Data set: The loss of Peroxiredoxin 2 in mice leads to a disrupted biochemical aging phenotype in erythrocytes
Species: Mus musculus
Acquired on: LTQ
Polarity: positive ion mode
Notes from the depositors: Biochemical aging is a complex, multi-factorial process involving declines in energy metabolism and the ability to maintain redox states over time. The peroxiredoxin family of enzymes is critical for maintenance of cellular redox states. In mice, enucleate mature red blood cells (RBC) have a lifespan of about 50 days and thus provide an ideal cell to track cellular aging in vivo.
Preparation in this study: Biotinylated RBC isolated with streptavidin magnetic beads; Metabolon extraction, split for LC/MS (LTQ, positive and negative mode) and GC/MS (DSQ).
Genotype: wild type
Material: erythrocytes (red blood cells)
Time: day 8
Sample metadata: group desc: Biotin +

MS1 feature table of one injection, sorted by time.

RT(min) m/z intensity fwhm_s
2.62 615.9 2.6e4 1
2.62 568.2 2.5e4 2
2.62 383.8 2.5e4 2
2.62 230.1 2.2e4 7
2.62 319.0 1.9e4 3
2.62 407.3 1.8e4 4
2.62 640.8 1.6e4 3
2.62 609.3 1.6e4 2
2.62 608.5 1.3e4 2
2.62 264.0 1.3e4 3
2.62 604.0 1.2e4 3
2.62 618.8 1.2e4 2
2.62 399.2 1.1e4 2
2.63 390.1 8.1e4 3
2.63 382.4 3.3e4 2
2.63 216.2 3.2e4 3
2.63 608.9 3.1e4 3
2.63 383.5 3.1e4 3
2.63 595.0 2.5e4 2
2.63 366.7 2.1e4 2
2.63 612.1 1.8e4 3
2.63 453.9 1.7e4 3
2.63 346.2 1.3e4 3
2.63 597.3 1.3e4 3
2.63 639.5 1.2e4 4
2.63 320.0 1.1e4 3
2.63 611.2 1.0e4 3
2.64 316.0 5.4e4 2
2.64 256.2 1.7e4 2
2.64 310.9 1.5e4 2
2.64 451.9 1.1e4 3
2.64 313.0 2.2e4 5
2.64 300.2 2.1e4 3
2.64 287.0 1.9e4 3
2.64 315.1 1.3e4 4
2.64 305.0 1.2e4 4
2.65 246.0 1.5e4 6
2.65 303.2 1.2e4 2
2.65 441.8 1.1e4 2
2.66 140.1 3.5e4 3
